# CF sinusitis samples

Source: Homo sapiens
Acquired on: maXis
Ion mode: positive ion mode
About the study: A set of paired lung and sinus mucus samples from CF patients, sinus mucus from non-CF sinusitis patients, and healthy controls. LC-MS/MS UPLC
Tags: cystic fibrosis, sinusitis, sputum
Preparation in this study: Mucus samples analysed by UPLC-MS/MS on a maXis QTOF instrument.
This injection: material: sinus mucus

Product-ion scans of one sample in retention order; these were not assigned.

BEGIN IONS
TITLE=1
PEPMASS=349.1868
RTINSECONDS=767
131.0848 40
150.1254 21
150.9727 29
208.8837 4
230.0647 23
230.9560 30
232.0583 29
293.1301 31
315.1769 33
347.1880 51
349.1863 100
END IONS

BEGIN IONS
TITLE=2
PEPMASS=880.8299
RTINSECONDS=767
165.0923 32
217.1073 32
226.9561 31
265.9645 49
472.9083 41
474.9542 42
540.8941 36
605.9065 32
608.8763 100
610.9123 64
647.5618 58
676.8467 44
678.8885 38
746.8547 30
END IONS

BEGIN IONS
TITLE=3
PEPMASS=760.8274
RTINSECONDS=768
129.9843 22
157.1205 23
158.9647 25
200.9527 24
226.9525 100
270.9809 46
406.9611 23
420.8914 27
422.8916 37
430.9205 26
472.9035 25
498.8746 23
625.8682 34
721.3184 24
END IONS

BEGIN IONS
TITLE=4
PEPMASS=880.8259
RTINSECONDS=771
226.9513 100
404.9248 55
469.9297 62
472.9011 41
474.9443 35
498.9152 29
540.8966 47
605.8982 43
608.8767 83
692.8589 27
744.8586 36
788.7564 26
814.3078 29
877.7585 27
END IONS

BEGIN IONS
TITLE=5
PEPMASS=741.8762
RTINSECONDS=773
158.9637 31
200.9527 73
226.9510 85
265.9622 39
266.9638 20
336.9276 100
362.9280 39
401.9479 38
404.9136 47
406.9571 25
472.8760 20
507.1544 23
599.5097 24
738.5240 25
END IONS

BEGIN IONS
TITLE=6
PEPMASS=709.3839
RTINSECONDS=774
123.0388 35
158.9594 37
193.0783 41
216.9243 60
226.9507 100
228.9612 41
243.9456 52
352.8960 32
361.2900 38
379.9279 42
447.9032 35
507.1333 47
581.9323 33
643.5064 39
END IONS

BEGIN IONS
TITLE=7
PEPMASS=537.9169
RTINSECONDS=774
90.9763 18
129.9875 55
158.9639 49
197.9761 30
200.2508 19
200.9551 100
211.0928 22
226.9525 31
254.2860 21
265.9585 35
471.2372 18
497.2978 18
535.3302 23
536.3178 21
END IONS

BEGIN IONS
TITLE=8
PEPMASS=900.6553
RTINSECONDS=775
150.1284 18
151.1366 29
159.9698 19
226.9527 48
265.9614 20
472.9020 21
476.8877 18
488.8719 24
490.8632 25
491.9361 17
702.8532 30
832.6703 100
833.6718 64
834.6633 30
END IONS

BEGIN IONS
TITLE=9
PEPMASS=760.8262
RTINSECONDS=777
135.0009 17
158.9609 37
216.9268 24
226.9539 100
352.8958 16
405.9179 16
430.9272 24
432.9415 18
462.8461 15
608.8973 19
639.8766 15
695.5804 17
748.8303 24
758.5776 18
END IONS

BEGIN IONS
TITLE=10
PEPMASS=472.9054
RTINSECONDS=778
90.9763 37
129.9876 32
131.9978 39
132.9858 67
135.0026 90
195.1023 31
200.9560 100
201.9611 28
226.9474 31
257.1149 31
283.1143 27
412.1324 28
471.2675 34
471.3316 70
END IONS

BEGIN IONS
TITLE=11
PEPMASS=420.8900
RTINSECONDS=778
135.0032 41
150.9800 24
158.9627 84
216.9231 100
219.1254 28
226.9499 62
287.1570 26
308.9105 40
320.1499 35
334.0537 35
382.2979 28
386.2187 27
419.2373 34
419.2837 61
END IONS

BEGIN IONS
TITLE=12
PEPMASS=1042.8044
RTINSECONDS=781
226.9530 96
362.9225 77
430.9176 66
498.9022 61
566.8947 44
634.8808 100
702.8651 50
770.8650 36
771.8433 33
806.7776 24
813.2688 22
832.6801 22
847.7944 26
972.5845 22
END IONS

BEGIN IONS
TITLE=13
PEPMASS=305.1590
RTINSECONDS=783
91.0536 38
92.0596 21
169.9814 16
172.1236 21
177.0011 18
193.1142 19
212.2389 100
213.2438 40
233.0872 17
235.1030 17
290.1698 26
305.1605 16
END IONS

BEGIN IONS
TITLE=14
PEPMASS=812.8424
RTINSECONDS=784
150.1289 100
158.9645 38
184.0777 40
226.9530 83
336.9224 53
362.9297 47
404.9226 49
537.9157 48
540.8879 94
605.9033 61
608.8850 62
630.6230 42
793.6883 40
809.6298 48
END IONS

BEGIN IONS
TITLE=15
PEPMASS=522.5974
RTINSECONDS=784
90.9801 9
129.9872 10
153.0486 7
216.9185 8
226.9484 9
270.9908 9
272.3192 10
294.9491 12
342.9512 12
370.8780 9
455.3368 8
463.2529 8
486.2819 8
522.5997 100
END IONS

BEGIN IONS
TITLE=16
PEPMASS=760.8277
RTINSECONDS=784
90.9801 22
174.9419 24
184.0695 26
216.9251 50
226.9521 100
284.9019 19
336.9283 28
344.8704 20
352.9036 49
354.9037 21
362.9254 59
430.9193 29
447.9227 22
488.9258 22
END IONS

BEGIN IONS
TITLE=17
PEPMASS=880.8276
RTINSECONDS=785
226.9525 94
227.9654 41
294.9354 29
336.9279 33
430.9171 83
472.8943 97
474.9387 34
540.8821 48
608.8771 100
609.8829 38
678.9166 34
742.1141 29
747.8939 31
809.5056 29
END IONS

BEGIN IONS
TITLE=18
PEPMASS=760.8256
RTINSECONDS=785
158.9638 50
184.0730 31
216.9244 50
217.0797 23
226.9528 100
249.1108 22
294.9424 32
352.9037 20
362.9249 31
420.8904 40
422.8819 20
426.8509 21
489.8961 21
623.5186 22
END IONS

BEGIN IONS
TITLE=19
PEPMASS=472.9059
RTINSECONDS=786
129.9924 31
132.0047 16
134.0176 18
135.0003 14
158.9672 26
175.9621 16
197.9705 15
200.9528 100
251.0054 16
304.8054 14
352.9745 16
383.2013 14
435.3383 16
471.3625 17
END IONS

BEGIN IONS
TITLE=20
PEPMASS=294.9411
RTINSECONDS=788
90.9839 34
158.9646 100
160.9858 38
182.2046 4
191.1061 14
194.1611 37
276.1621 16
END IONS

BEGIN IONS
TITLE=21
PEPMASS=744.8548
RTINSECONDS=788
158.9667 12
164.0124 10
200.9545 62
226.9543 51
244.9288 13
265.9652 16
336.9289 100
337.9326 12
404.9200 33
430.9105 11
472.9072 19
514.8940 17
642.4113 9
683.5037 15
END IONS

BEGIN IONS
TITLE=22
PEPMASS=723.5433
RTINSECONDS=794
158.9686 47
184.0690 20
184.0927 25
200.9515 20
226.9526 54
246.9396 38
329.1648 19
336.9225 24
478.8106 19
540.4800 67
664.4681 100
665.4689 35
666.4854 20
723.5384 33
END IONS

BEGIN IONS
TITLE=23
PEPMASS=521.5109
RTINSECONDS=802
395.4883 28
409.4782 29
416.7796 28
424.4850 29
425.1339 26
426.8304 26
436.5100 28
443.1464 30
445.1764 31
449.3348 25
454.8061 29
480.4599 27
498.4928 25
507.5001 100
END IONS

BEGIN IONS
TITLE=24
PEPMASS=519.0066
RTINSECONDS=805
370.8205 59
396.4864 55
407.9573 59
411.4741 55
414.8398 52
424.9903 64
434.8138 74
442.4846 64
442.5223 57
451.4901 72
475.0207 63
480.5323 83
507.5204 100
507.9928 55
END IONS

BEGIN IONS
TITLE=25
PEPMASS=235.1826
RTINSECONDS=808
117.9965 68
142.9180 72
155.9428 71
183.9173 93
186.9298 74
194.9339 81
199.9524 67
200.9216 86
206.9810 77
209.9609 69
210.9435 85
228.9649 100
230.9270 97
230.9583 73
END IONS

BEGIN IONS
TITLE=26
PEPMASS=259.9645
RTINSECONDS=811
158.9670 14
181.9871 24
191.9427 27
198.9177 22
200.9270 72
201.9215 15
218.9376 100
219.9401 21
234.9423 22
236.9477 83
238.9428 24
246.9419 16
252.9488 15
254.9599 47
END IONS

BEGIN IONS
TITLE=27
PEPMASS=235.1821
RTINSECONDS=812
132.9760 62
171.0053 55
173.9260 59
180.8077 66
191.9400 100
192.9152 70
193.9559 65
195.9260 57
198.9265 68
200.9452 55
207.0326 61
212.9184 63
220.9504 68
231.9346 67
END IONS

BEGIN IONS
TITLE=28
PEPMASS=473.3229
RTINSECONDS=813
200.0636 52
201.0627 26
260.1106 24
298.8653 25
312.8035 37
312.9015 25
332.8943 28
365.3185 29
389.8725 31
392.9476 26
406.3510 31
410.3243 31
425.8154 30
473.3212 100
END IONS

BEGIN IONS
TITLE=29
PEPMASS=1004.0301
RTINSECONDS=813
302.2015 18
584.7971 22
616.3896 14
771.1376 20
772.1825 18
823.6539 23
825.5627 18
851.6581 12
921.6370 7
943.4121 4
943.9965 100
944.9925 37
946.0302 12
953.9370 12
END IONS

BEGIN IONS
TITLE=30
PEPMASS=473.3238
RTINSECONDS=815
159.0925 17
200.0626 24
202.0596 27
268.1251 27
310.8355 17
319.8580 21
338.3451 20
341.1513 24
341.3315 20
359.8690 18
368.7921 18
412.0718 17
434.8567 25
473.3268 100
END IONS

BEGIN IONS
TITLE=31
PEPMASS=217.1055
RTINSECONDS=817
110.9723 51
159.0849 57
173.9378 63
177.9131 52
181.9871 69
191.9349 68
198.0041 100
198.9630 55
199.0051 55
199.9982 95
200.9482 57
202.9467 52
212.9155 74
213.8953 52
END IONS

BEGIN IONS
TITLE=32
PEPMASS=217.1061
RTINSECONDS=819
116.9331 43
131.9795 45
148.0186 50
156.9385 48
157.9148 43
157.9547 54
181.9898 77
189.9578 46
191.9416 50
192.9373 50
194.9105 83
199.9985 97
200.9527 100
211.9670 50
END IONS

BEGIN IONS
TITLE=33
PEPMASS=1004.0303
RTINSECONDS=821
702.7476 8
825.8829 19
830.2067 26
836.2559 16
849.6323 22
852.7619 13
855.6295 9
856.7242 13
866.6498 10
880.8685 17
882.6000 14
886.5363 9
943.9918 100
945.0052 31
END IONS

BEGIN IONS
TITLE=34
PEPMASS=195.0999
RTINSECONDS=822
96.9678 48
100.9890 47
107.0308 42
109.0789 43
117.9425 42
138.9483 100
145.9484 45
147.0613 45
152.9550 54
156.9659 60
156.9834 44
170.9272 44
174.9472 54
174.9736 94
END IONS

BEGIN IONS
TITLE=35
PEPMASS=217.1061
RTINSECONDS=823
113.9651 51
128.9878 52
133.9785 47
134.9401 74
136.9387 48
137.9419 55
158.9770 46
165.9398 46
172.9104 50
182.9388 100
184.9415 47
191.9461 51
194.9161 48
200.9498 66
END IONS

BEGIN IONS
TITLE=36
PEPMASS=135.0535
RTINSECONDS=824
106.0653 54
106.9608 17
107.0781 27
115.9688 15
116.9322 33
117.9295 21
120.0842 28
120.9456 58
121.0888 100
124.9727 29
END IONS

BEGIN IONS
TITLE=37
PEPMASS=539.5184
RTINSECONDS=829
372.8698 13
424.7237 13
442.3674 12
442.4880 35
442.6689 12
451.4986 62
477.5093 13
480.4839 27
489.4909 15
498.4927 100
498.9917 36
503.7404 15
507.4986 60
512.1370 12
END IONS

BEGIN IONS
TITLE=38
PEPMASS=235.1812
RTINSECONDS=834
116.9309 97
130.9435 70
136.9503 71
138.9559 57
160.9115 57
165.9062 61
170.9272 99
176.8979 60
185.9326 62
186.9358 100
194.9467 64
198.9288 61
213.9157 67
230.9250 64
END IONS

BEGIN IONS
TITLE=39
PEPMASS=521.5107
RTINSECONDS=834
386.9817 43
413.3575 47
421.3507 43
426.2837 55
426.8180 41
451.4939 67
451.5481 41
456.8201 43
457.7980 47
459.4697 49
460.5368 42
464.8192 45
498.4816 75
507.5004 100
END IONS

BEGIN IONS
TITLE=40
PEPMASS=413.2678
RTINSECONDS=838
137.1344 38
273.8518 39
274.8926 58
292.9059 51
310.9147 56
314.8571 42
330.9255 38
334.8619 43
352.8743 48
354.8754 60
368.8872 67
370.8876 100
371.8812 46
388.8975 42
END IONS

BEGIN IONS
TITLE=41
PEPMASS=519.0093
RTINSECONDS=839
373.0543 51
400.1445 56
413.3170 56
418.3697 62
421.8002 50
425.0847 50
440.3605 53
450.6815 53
451.4888 96
470.8009 53
475.8234 62
480.4702 60
498.4958 100
507.4949 69
END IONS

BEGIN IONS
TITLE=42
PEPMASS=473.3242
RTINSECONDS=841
201.0627 15
202.0631 16
306.9006 16
309.8748 17
321.2191 14
338.9127 19
353.8275 18
366.8798 19
395.3300 16
403.8115 17
411.8214 16
413.2696 20
428.8433 17
473.3214 100
END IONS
